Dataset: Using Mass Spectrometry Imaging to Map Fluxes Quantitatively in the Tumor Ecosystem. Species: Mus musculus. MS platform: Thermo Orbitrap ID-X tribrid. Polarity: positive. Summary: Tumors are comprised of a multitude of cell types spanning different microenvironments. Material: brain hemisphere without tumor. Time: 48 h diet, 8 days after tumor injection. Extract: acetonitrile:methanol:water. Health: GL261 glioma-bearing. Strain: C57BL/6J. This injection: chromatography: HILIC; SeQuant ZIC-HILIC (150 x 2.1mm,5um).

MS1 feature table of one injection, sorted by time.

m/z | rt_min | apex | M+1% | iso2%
150.055 | 0.55 | 9.8e3 | - | -
138.091 | 0.58 | 1.8e4 | - | -
112.051 | 0.58 | 7.9e3 | - | -
163.133 | 0.58 | 6.9e3 | - | -
95.060 | 0.58 | 6.5e3 | - | -
86.096 | 0.58 | 4.9e3 | - | -
120.081 | 0.58 | 3.7e3 | - | -
102.128 | 0.61 | 5.0e4 | - | -
104.037 | 0.61 | 4.6e4 | - | -
93.040 | 0.61 | 4.1e4 | - | -
104.071 | 0.61 | 3.2e4 | - | -
146.980 | 0.61 | 2.9e4 | - | -
127.073 | 0.61 | 2.8e4 | - | -
130.159 | 0.61 | 2.6e4 | - | -
122.095 | 0.61 | 2.5e4 | - | -
665.583 | 0.61 | 2.5e4 | - | -
136.062 | 0.61 | 1.6e4 | - | -
123.055 | 0.61 | 1.4e4 | - | -
202.180 | 0.61 | 1.3e4 | - | -
116.143 | 0.61 | 1.2e4 | - | -
132.056 | 0.61 | 1.2e4 | - | -
268.104 | 0.61 | 1.1e4 | - | -
551.632 | 0.61 | 1.0e4 | - | -
93.045 | 0.61 | 9.0e3 | - | -
105.044 | 0.61 | 8.9e3 | - | -
145.134 | 0.61 | 8.8e3 | - | -
104.036 | 0.61 | 8.1e3 | - | -
118.065 | 0.61 | 7.0e3 | - | -
199.181 | 0.61 | 6.0e3 | - | -
82.048 | 0.61 | 6.0e3 | - | -
195.123 | 0.61 | 5.3e3 | - | -
80.037 | 0.61 | 5.2e3 | - | -
226.180 | 0.61 | 4.7e3 | - | -
522.597 | 0.61 | 4.2e3 | - | -
488.358 | 0.61 | 4.0e3 | - | -
107.060 | 0.61 | 3.8e3 | - | -
206.154 | 0.61 | 3.7e3 | - | -
114.065 | 0.65 | 4.1e4 | - | -
194.085 | 0.65 | 3.8e4 | - | -
80.049 | 0.65 | 5.5e3 | - | -
75.010 | 0.65 | 4.9e3 | - | -
241.155 | 0.65 | 4.7e3 | - | -
171.149 | 0.65 | 4.5e3 | - | -
304.300 | 0.67 | 9.0e3 | - | -
108.068 | 0.67 | 4.4e3 | - | -
185.114 | 0.79 | 5.0e4 | - | -
87.735 | 0.79 | 4.9e4 | - | -
89.842 | 0.79 | 4.8e4 | - | -
184.073 | 0.79 | 4.8e4 | - | -
754.539 | 0.79 | 4.6e4 | - | -
121.101 | 0.81 | 4.8e4 | - | -
361.274 | 0.84 | 5.0e4 | - | -
730.574 | 0.84 | 3.6e4 | - | -
264.180 | 0.87 | 4.8e4 | - | -
308.279 | 0.87 | 4.7e4 | - | -
436.254 | 0.87 | 4.4e4 | - | -
279.216 | 0.87 | 4.3e4 | - | -
384.295 | 0.90 | 4.0e4 | - | -
91.054 | 0.90 | 3.4e4 | - | -
81.619 | 0.90 | 2.8e4 | - | -
123.080 | 0.92 | 2.8e4 | - | -
81.619 | 0.92 | 2.3e4 | - | -
207.159 | 0.95 | 5.1e4 | - | -
476.373 | 0.95 | 2.9e4 | - | -
729.567 | 0.95 | 1.7e4 | - | -
399.358 | 0.98 | 4.7e4 | - | -
267.180 | 0.98 | 4.0e4 | - | -
466.329 | 0.98 | 3.9e4 | - | -
104.037 | 0.98 | 3.6e4 | - | -
530.324 | 0.98 | 3.4e4 | - | -
223.154 | 1.01 | 3.7e4 | - | -
778.573 | 1.01 | 3.1e4 | 41 | -
198.149 | 1.01 | 1.9e4 | - | -
371.327 | 1.04 | 4.9e4 | - | -
114.066 | 1.04 | 4.8e4 | - | -
662.572 | 1.04 | 2.7e4 | - | -
183.102 | 1.04 | 1.7e4 | - | -
138.091 | 1.07 | 5.2e4 | - | -
93.045 | 1.07 | 5.0e4 | - | -
107.070 | 1.07 | 4.8e4 | - | -
157.050 | 1.07 | 3.9e4 | - | -
520.341 | 1.07 | 2.0e4 | - | -
132.055 | 1.07 | 1.4e4 | - | -
813.684 | 1.07 | 1.3e4 | - | -
146.027 | 1.10 | 4.6e4 | - | -
190.106 | 1.10 | 4.5e4 | - | -
80.049 | 1.10 | 3.9e4 | - | -
130.086 | 1.10 | 3.4e4 | - | -
95.060 | 1.10 | 3.2e4 | - | -
83.060 | 1.10 | 3.1e4 | - | -
86.096 | 1.10 | 1.3e4 | - | -
134.071 | 1.10 | 1.3e4 | - | -
125.060 | 1.10 | 8.3e3 | - | -
616.177 | 1.13 | 3.9e4 | 32 | -
172.116 | 1.13 | 2.8e4 | - | -
104.070 | 1.13 | 2.3e4 | - | -
812.545 | 1.13 | 2.1e4 | - | -
202.180 | 1.13 | 2.0e4 | - | -
203.085 | 1.13 | 1.7e4 | - | -
194.082 | 1.13 | 1.6e4 | - | -
253.155 | 1.13 | 1.3e4 | - | -
210.133 | 1.13 | 9.7e3 | - | -
530.442 | 1.16 | 3.6e4 | - | -
136.062 | 1.16 | 3.2e4 | - | -
203.128 | 1.16 | 2.5e4 | - | -
166.107 | 1.16 | 2.4e4 | - | -
130.159 | 1.16 | 2.3e4 | - | -
449.360 | 1.16 | 1.6e4 | - | -
338.342 | 1.19 | 3.2e4 | - | -
86.060 | 1.19 | 2.0e4 | - | -
234.077 | 1.19 | 1.9e4 | - | -
838.562 | 1.19 | 1.9e4 | - | -
88.112 | 1.19 | 1.9e4 | - | -
132.102 | 1.19 | 1.8e4 | - | -
96.044 | 1.19 | 1.8e4 | - | -
131.118 | 1.19 | 8.9e3 | - | -
745.594 | 1.19 | 8.4e3 | - | -
152.057 | 1.19 | 7.4e3 | - | -
488.394 | 1.19 | 7.1e3 | - | -
729.569 | 1.19 | 5.4e3 | - | -
102.128 | 1.22 | 5.2e4 | - | -
124.052 | 1.22 | 1.9e4 | - | -
185.128 | 1.22 | 1.8e4 | - | -
90.091 | 1.22 | 1.7e4 | - | -
116.143 | 1.22 | 1.3e4 | - | -
403.232 | 1.22 | 8.7e3 | - | -
80.045 | 1.22 | 6.5e3 | - | -
80.024 | 1.22 | 4.9e3 | - | -
119.060 | 1.25 | 1.7e4 | - | -
96.044 | 1.28 | 2.3e4 | - | -
123.048 | 1.28 | 6.7e3 | - | -
122.096 | 1.31 | 4.8e4 | - | -
74.096 | 1.31 | 9.4e3 | - | -
88.076 | 1.31 | 6.5e3 | - | -
152.100 | 1.31 | 6.4e3 | - | -
90.067 | 1.31 | 5.8e3 | - | -
93.040 | 1.34 | 2.4e4 | - | -
121.086 | 1.34 | 1.0e4 | - | -
226.180 | 1.41 | 1.4e4 | - | -
107.060 | 1.41 | 7.8e3 | - | -
795.566 | 1.41 | 7.4e3 | - | -
173.079 | 1.41 | 5.2e3 | - | -
742.537 | 1.41 | 4.9e3 | - | -
92.036 | 1.44 | 3.3e4 | - | -
90.091 | 1.44 | 1.4e4 | - | -
100.076 | 1.44 | 7.4e3 | - | -
108.068 | 1.44 | 6.2e3 | - | -
159.113 | 1.44 | 2.8e3 | - | -
203.085 | 1.47 | 1.5e4 | - | -
93.045 | 1.47 | 1.4e4 | - | -
90.021 | 1.47 | 6.4e3 | - | -
400.244 | 1.47 | 6.2e3 | - | -
344.227 | 1.47 | 5.0e3 | - | -
798.541 | 1.47 | 4.3e3 | - | -
77.025 | 1.47 | 3.1e3 | - | -
79.041 | 1.50 | 5.0e4 | - | -
838.550 | 1.50 | 1.4e4 | - | -
132.056 | 1.50 | 1.3e4 | - | -
117.032 | 1.50 | 5.4e3 | - | -
138.091 | 1.53 | 2.3e4 | - | -
145.134 | 1.53 | 1.5e4 | - | -
116.143 | 1.53 | 1.4e4 | - | -
96.044 | 1.53 | 1.3e4 | - | -
123.080 | 1.53 | 9.1e3 | - | -
103.075 | 1.53 | 7.1e3 | - | -
107.070 | 1.53 | 5.3e3 | - | -
534.255 | 1.53 | 3.5e3 | - | -
100.076 | 1.57 | 1.5e4 | - | -
95.060 | 1.57 | 6.5e3 | - | -
74.096 | 1.60 | 1.2e4 | - | -
104.107 | 1.60 | 6.1e3 | - | -
94.065 | 1.60 | 5.0e3 | - | -
87.044 | 1.60 | 3.6e3 | - | -
152.070 | 1.60 | 3.4e3 | - | -
88.112 | 1.63 | 1.4e4 | - | -
158.154 | 1.63 | 8.9e3 | - | -
118.065 | 1.63 | 7.1e3 | - | -
109.076 | 1.63 | 4.5e3 | - | -
124.103 | 1.63 | 4.0e3 | - | -
79.041 | 1.66 | 3.4e4 | - | -
106.053 | 1.66 | 1.4e4 | - | -
83.060 | 1.66 | 1.2e4 | - | -
151.061 | 1.66 | 9.5e3 | - | -
162.058 | 1.66 | 8.0e3 | - | -
583.324 | 1.66 | 7.9e3 | - | -
111.055 | 1.66 | 6.4e3 | - | -
88.076 | 1.66 | 6.2e3 | - | -
152.082 | 1.66 | 4.2e3 | - | -
279.093 | 1.66 | 4.2e3 | - | -
716.522 | 1.66 | 4.1e3 | - | -
178.122 | 1.66 | 3.5e3 | - | -
775.604 | 1.66 | 3.2e3 | - | -
146.980 | 1.69 | 4.0e4 | - | -
122.094 | 1.69 | 3.4e4 | - | -
136.112 | 1.69 | 2.6e4 | - | -
108.081 | 1.69 | 2.3e4 | - | -
763.603 | 1.69 | 2.2e4 | - | -
570.283 | 1.69 | 9.6e3 | - | -
449.345 | 1.69 | 7.6e3 | - | -
222.149 | 1.69 | 7.5e3 | - | -
125.107 | 1.69 | 5.9e3 | - | -
93.034 | 1.69 | 5.3e3 | - | -
115.070 | 1.69 | 5.0e3 | - | -
601.335 | 1.69 | 4.0e3 | - | -
328.321 | 1.69 | 3.9e3 | - | -
74.060 | 1.69 | 3.6e3 | - | -
620.437 | 1.69 | 3.2e3 | - | -
212.092 | 1.72 | 3.8e4 | - | -
130.159 | 1.72 | 3.2e4 | 11 | -
332.331 | 1.72 | 1.4e4 | - | -
150.091 | 1.72 | 1.2e4 | - | -
133.063 | 1.72 | 1.2e4 | - | -
466.329 | 1.72 | 1.2e4 | - | -
304.300 | 1.72 | 1.1e4 | - | -
90.021 | 1.72 | 7.2e3 | - | -
108.080 | 1.72 | 6.2e3 | - | -
274.274 | 1.72 | 4.3e3 | - | -
145.985 | 1.72 | 3.8e3 | - | -
464.314 | 1.76 | 1.7e4 | - | -
88.112 | 1.76 | 1.6e4 | - | -
90.091 | 1.76 | 1.3e4 | - | -
132.102 | 1.76 | 9.2e3 | - | -
188.070 | 1.76 | 7.1e3 | - | -
164.107 | 1.76 | 6.4e3 | - | -
530.324 | 1.76 | 5.9e3 | - | -
172.133 | 1.76 | 4.6e3 | - | -
818.637 | 1.76 | 4.5e3 | - | -
121.089 | 1.76 | 4.2e3 | - | -
102.055 | 1.76 | 4.0e3 | - | -
151.087 | 1.76 | 3.6e3 | - | -
544.340 | 1.79 | 4.6e4 | 31 | -
400.342 | 1.79 | 4.2e4 | 29 | -
227.175 | 1.79 | 4.1e4 | - | -
100.076 | 1.79 | 3.7e4 | - | -
568.340 | 1.79 | 2.4e4 | 32 | -
453.344 | 1.79 | 1.9e4 | - | -
651.568 | 1.79 | 1.8e4 | 45 | -
136.062 | 1.79 | 1.8e4 | - | -
438.298 | 1.79 | 1.7e4 | - | -
132.056 | 1.79 | 1.7e4 | - | -
691.599 | 1.79 | 1.5e4 | - | -
398.327 | 1.79 | 1.5e4 | - | -
106.052 | 1.79 | 1.3e4 | - | -
520.340 | 1.79 | 1.2e4 | - | -
118.086 | 1.79 | 1.0e4 | - | -
158.154 | 1.79 | 8.8e3 | - | -
206.154 | 1.79 | 8.6e3 | - | -
681.577 | 1.79 | 7.9e3 | - | -
94.065 | 1.79 | 6.6e3 | - | -
536.165 | 1.79 | 6.1e3 | - | -
198.149 | 1.79 | 6.0e3 | - | -
290.269 | 1.79 | 5.9e3 | - | -
424.342 | 1.79 | 5.4e3 | - | -
174.128 | 1.79 | 4.3e3 | - | -
123.964 | 1.79 | 4.0e3 | - | -
105.040 | 1.79 | 3.7e3 | - | -
372.311 | 1.82 | 5.2e4 | - | -
130.086 | 1.82 | 4.6e4 | - | -
494.324 | 1.82 | 3.2e4 | - | -
120.081 | 1.82 | 2.5e4 | - | -
344.280 | 1.82 | 2.0e4 | - | -
393.329 | 1.82 | 1.7e4 | 45 | -
343.296 | 1.82 | 1.6e4 | - | -
96.044 | 1.82 | 1.5e4 | - | -
111.055 | 1.82 | 1.5e4 | - | -
165.102 | 1.82 | 1.4e4 | - | -
203.139 | 1.82 | 1.3e4 | - | -
103.075 | 1.82 | 1.2e4 | - | -
574.317 | 1.82 | 1.1e4 | - | -
199.180 | 1.82 | 8.7e3 | - | -
306.181 | 1.82 | 7.0e3 | - | -
219.080 | 1.82 | 6.6e3 | - | -
113.107 | 1.82 | 6.3e3 | - | -
313.175 | 1.82 | 5.5e3 | - | -
136.076 | 1.82 | 5.3e3 | - | -
192.138 | 1.82 | 4.9e3 | - | -
127.087 | 1.82 | 4.8e3 | - | -
105.070 | 1.82 | 4.5e3 | - | -
194.117 | 1.82 | 4.3e3 | - | -
75.010 | 1.82 | 4.1e3 | - | -
383.217 | 1.82 | 4.1e3 | - | -
163.075 | 1.82 | 4.0e3 | - | -
113.071 | 1.82 | 4.0e3 | - | -
610.184 | 1.82 | 4.0e3 | - | -
172.097 | 1.82 | 3.7e3 | - | -
139.123 | 1.82 | 3.5e3 | - | -
126.091 | 1.82 | 3.0e3 | - | -
134.081 | 1.82 | 3.0e3 | - | -
139.075 | 1.82 | 2.7e3 | - | -
93.044 | 1.85 | 4.6e4 | - | -
636.166 | 1.85 | 3.2e4 | - | -
170.117 | 1.85 | 2.7e4 | - | -
310.201 | 1.85 | 2.7e4 | - | -
215.139 | 1.85 | 2.4e4 | - | -
202.180 | 1.85 | 2.0e4 | - | -
124.051 | 1.85 | 2.0e4 | - | -
302.305 | 1.85 | 1.9e4 | - | -
83.060 | 1.85 | 1.8e4 | - | -
124.087 | 1.85 | 1.5e4 | - | -
166.086 | 1.85 | 1.4e4 | - | -
153.064 | 1.85 | 1.3e4 | - | -
144.065 | 1.85 | 1.3e4 | - | -
118.065 | 1.85 | 1.2e4 | - | -
152.071 | 1.85 | 1.1e4 | - | -
110.071 | 1.85 | 1.1e4 | - | -
228.123 | 1.85 | 1.1e4 | - | -
242.284 | 1.85 | 1.0e4 | - | -
154.048 | 1.85 | 1.0e4 | - | -
124.076 | 1.85 | 7.0e3 | - | -
421.342 | 1.85 | 6.7e3 | - | -
86.096 | 1.85 | 6.5e3 | - | -
110.060 | 1.85 | 6.2e3 | - | -
77.013 | 1.85 | 4.5e3 | - | -
160.096 | 1.85 | 4.1e3 | - | -
183.101 | 1.85 | 4.0e3 | - | -
142.086 | 1.85 | 3.7e3 | - | -
138.066 | 1.85 | 3.5e3 | - | -
134.096 | 1.85 | 3.2e3 | - | -
171.029 | 1.88 | 4.6e4 | - | -
657.235 | 1.88 | 3.4e4 | 28 | -
171.113 | 1.88 | 2.8e4 | 11 | -
106.053 | 1.88 | 1.3e4 | - | -
116.071 | 1.88 | 1.1e4 | - | -
92.032 | 1.88 | 8.1e3 | - | -
257.149 | 1.88 | 6.8e3 | - | -
88.076 | 1.88 | 6.7e3 | - | -
360.772 | 1.88 | 4.9e3 | - | -
97.076 | 1.88 | 4.3e3 | - | -
103.955 | 1.88 | 3.1e3 | - | -
550.629 | 1.91 | 3.3e4 | 36 | -
260.186 | 1.91 | 1.9e4 | - | -
380.256 | 1.91 | 1.2e4 | 32 | -
408.287 | 1.91 | 3.5e3 | - | -
132.138 | 1.91 | 3.4e3 | - | -
184.097 | 1.94 | 4.8e4 | - | -
90.055 | 1.94 | 2.0e4 | - | -
74.096 | 1.94 | 8.7e3 | - | -
131.118 | 1.94 | 5.3e3 | - | -
382.272 | 1.94 | 5.3e3 | - | -
193.133 | 1.94 | 4.7e3 | - | -
191.091 | 1.94 | 4.2e3 | - | -
214.144 | 1.94 | 2.3e3 | - | -
171.076 | 1.97 | 1.8e4 | 14 | -
121.086 | 1.97 | 1.1e4 | - | -
324.092 | 1.97 | 1.1e4 | - | -
318.135 | 1.97 | 7.7e3 | - | -
151.096 | 1.97 | 7.3e3 | - | -
112.050 | 1.97 | 6.8e3 | - | -
107.060 | 1.97 | 5.5e3 | - | -
115.070 | 1.97 | 4.4e3 | - | -
217.107 | 1.97 | 3.3e3 | - | -
311.127 | 1.97 | 3.3e3 | - | -
149.023 | 1.97 | 2.9e3 | - | -
175.108 | 1.97 | 2.4e3 | - | -
118.122 | 1.97 | 2.4e3 | - | -
242.100 | 2.00 | 2.6e4 | - | -
145.133 | 2.00 | 1.1e4 | - | -
246.114 | 2.00 | 3.8e3 | - | -
98.060 | 2.00 | 2.6e3 | - | -
323.095 | 2.00 | 2.4e3 | - | -
339.345 | 2.00 | 2.4e3 | - | -
91.028 | 2.03 | 2.7e4 | - | -
203.085 | 2.03 | 1.3e4 | 16 | -
88.112 | 2.03 | 1.3e4 | - | -
86.060 | 2.03 | 8.3e3 | - | -
95.060 | 2.03 | 8.1e3 | - | -
123.080 | 2.03 | 8.1e3 | - | -
89.060 | 2.03 | 8.1e3 | - | -
659.484 | 2.03 | 6.6e3 | 38 | -
522.597 | 2.03 | 5.8e3 | - | -
99.055 | 2.03 | 5.5e3 | - | -
187.058 | 2.03 | 3.8e3 | - | -
208.118 | 2.03 | 3.2e3 | - | -
788.543 | 2.03 | 3.0e3 | - | -
496.420 | 2.03 | 2.6e3 | - | -
159.113 | 2.03 | 2.5e3 | - | -
109.101 | 2.03 | 2.4e3 | - | -
235.913 | 2.03 | 2.3e3 | - | -
617.180 | 2.03 | 2.2e3 | - | -
136.062 | 2.07 | 4.1e4 | 9 | -
171.076 | 2.07 | 3.6e4 | 7 | -
195.123 | 2.07 | 8.1e3 | - | -
87.044 | 2.07 | 7.2e3 | - | -
132.102 | 2.07 | 6.4e3 | - | -
128.070 | 2.07 | 5.4e3 | - | -
192.123 | 2.07 | 4.5e3 | - | -
141.066 | 2.07 | 4.1e3 | - | -
103.039 | 2.07 | 3.4e3 | - | -
147.065 | 2.07 | 3.3e3 | - | -
233.915 | 2.07 | 3.1e3 | - | -
77.026 | 2.07 | 2.7e3 | - | -
107.070 | 2.07 | 2.5e3 | - | -
338.342 | 2.10 | 1.3e4 | - | -
371.316 | 2.10 | 8.2e3 | - | -
556.442 | 2.10 | 6.2e3 | - | -
205.118 | 2.10 | 5.2e3 | - | -
144.065 | 2.10 | 4.9e3 | - | -
363.310 | 2.10 | 3.5e3 | - | -
663.454 | 2.10 | 2.4e3 | - | -
309.227 | 2.10 | 2.4e3 | - | -
